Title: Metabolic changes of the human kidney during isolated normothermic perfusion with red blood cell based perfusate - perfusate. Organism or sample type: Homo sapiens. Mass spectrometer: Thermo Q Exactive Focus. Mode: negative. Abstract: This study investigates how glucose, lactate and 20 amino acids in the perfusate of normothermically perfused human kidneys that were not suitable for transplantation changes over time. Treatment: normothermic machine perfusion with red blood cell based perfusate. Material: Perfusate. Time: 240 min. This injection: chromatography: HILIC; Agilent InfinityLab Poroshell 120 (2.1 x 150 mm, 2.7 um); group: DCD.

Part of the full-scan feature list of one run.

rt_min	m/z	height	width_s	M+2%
1.95	340.203	5.6e4	8	-
1.95	217.034	4.5e4	5	-
1.95	136.991	4.4e4	7	-
1.95	201.017	3.7e4	5	-
1.95	173.957	3.4e4	5	-
1.95	173.990	3.4e4	7	-
1.96	156.001	2.6e5	7	-
1.96	166.023	1.0e5	11	-
1.96	337.311	6.6e4	4	-
1.96	207.012	5.3e4	7	-
1.96	353.200	3.7e4	8	-
1.96	368.082	3.1e4	6	-
1.96	280.070	4.5e4	11	-
1.97	76.970	3.8e4	8	-
1.98	266.151	3.6e4	7	-
1.98	205.160	1.6e5	21	-
1.98	97.965	1.1e5	13	-
1.98	305.248	6.4e4	3	-
1.98	180.034	6.2e4	7	-
1.98	239.129	4.7e4	8	-
1.98	287.082	3.2e4	8	-
1.98	88.004	3.2e4	8	-
1.99	309.280	2.0e5	3	-
1.99	120.035	1.1e5	8	-
1.99	229.020	3.6e4	6	-
1.99	311.295	2.5e5	3	-
1.99	222.080	2.2e5	7	33
1.99	297.153	1.9e5	7	-
1.99	343.266	1.6e5	2	-
1.99	213.964	1.5e5	8	-
1.99	367.358	1.4e5	4	-
1.99	363.251	1.3e5	3	-
1.99	327.233	1.2e5	2	-
1.99	171.012	9.8e4	5	-
1.99	215.033	9.5e4	9	-
1.99	293.179	9.4e4	7	-
1.99	197.060	8.0e4	7	-
1.99	339.327	7.3e4	3	-
1.99	295.264	6.7e4	3	-
1.99	110.976	6.4e4	8	-
1.99	339.208	6.1e4	2	-
1.99	395.390	5.5e4	4	-
1.99	353.342	4.9e4	2	-
1.99	341.205	4.7e4	2	-
1.99	179.056	4.5e4	32	-
1.99	342.270	4.5e4	2	-
1.99	258.991	4.4e4	12	-
1.99	250.112	4.4e4	7	-
1.99	226.966	3.4e4	5	-
1.99	353.013	3.0e4	5	-
2.00	365.267	1.9e5	2	-
2.00	158.049	1.9e5	8	-
2.00	343.285	1.7e5	3	-
2.00	341.222	1.7e5	2	-
2.00	315.209	1.3e5	2	-
2.00	375.221	1.1e5	2	-
2.00	225.070	9.3e4	3	-
2.00	344.286	9.3e4	3	-
2.00	210.842	9.1e4	18	-
2.00	329.270	8.8e4	3	-
2.00	307.264	8.5e4	3	-
2.00	341.269	8.3e4	4	-
2.00	329.922	8.2e4	11	-
2.00	565.521	6.7e4	1	-
2.00	192.990	6.7e4	6	-
2.00	268.801	6.6e4	16	-
2.00	199.064	6.6e4	7	-
2.00	297.279	6.3e4	3	-
2.00	567.536	6.2e4	2	-
2.00	343.219	6.1e4	2	-
2.00	381.373	5.9e4	4	-
2.00	570.351	5.6e4	2	-
2.00	185.049	5.2e4	7	-
2.00	270.088	5.0e4	8	-
2.00	133.992	4.8e4	4	-
2.00	568.334	3.7e4	1	-
2.00	136.028	3.6e4	7	-
2.00	99.973	3.6e4	11	-
2.00	202.997	3.3e4	6	-
2.01	337.236	2.3e5	2	-
2.01	124.991	1.8e5	8	-
2.01	236.096	1.2e5	8	-
2.01	136.034	1.2e5	7	-
2.01	349.205	1.1e5	2	-
2.01	277.217	1.0e5	2	-
2.01	537.489	7.6e4	1	-
2.01	365.237	6.8e4	2	-
2.01	197.038	6.6e4	13	-
2.01	137.024	5.9e4	2	-
2.01	99.926	5.0e4	10	-
2.01	378.312	4.7e4	1	-
2.01	119.980	4.1e4	5	-
2.01	305.225	3.6e4	1	-
2.01	331.265	3.3e4	4	-
2.01	434.893	3.1e4	4	-
2.01	313.191	2.4e5	2	26
2.01	280.992	1.8e5	2	-
2.01	511.473	1.5e5	2	-
2.01	539.504	1.2e5	2	-
2.01	301.238	1.2e5	3	-
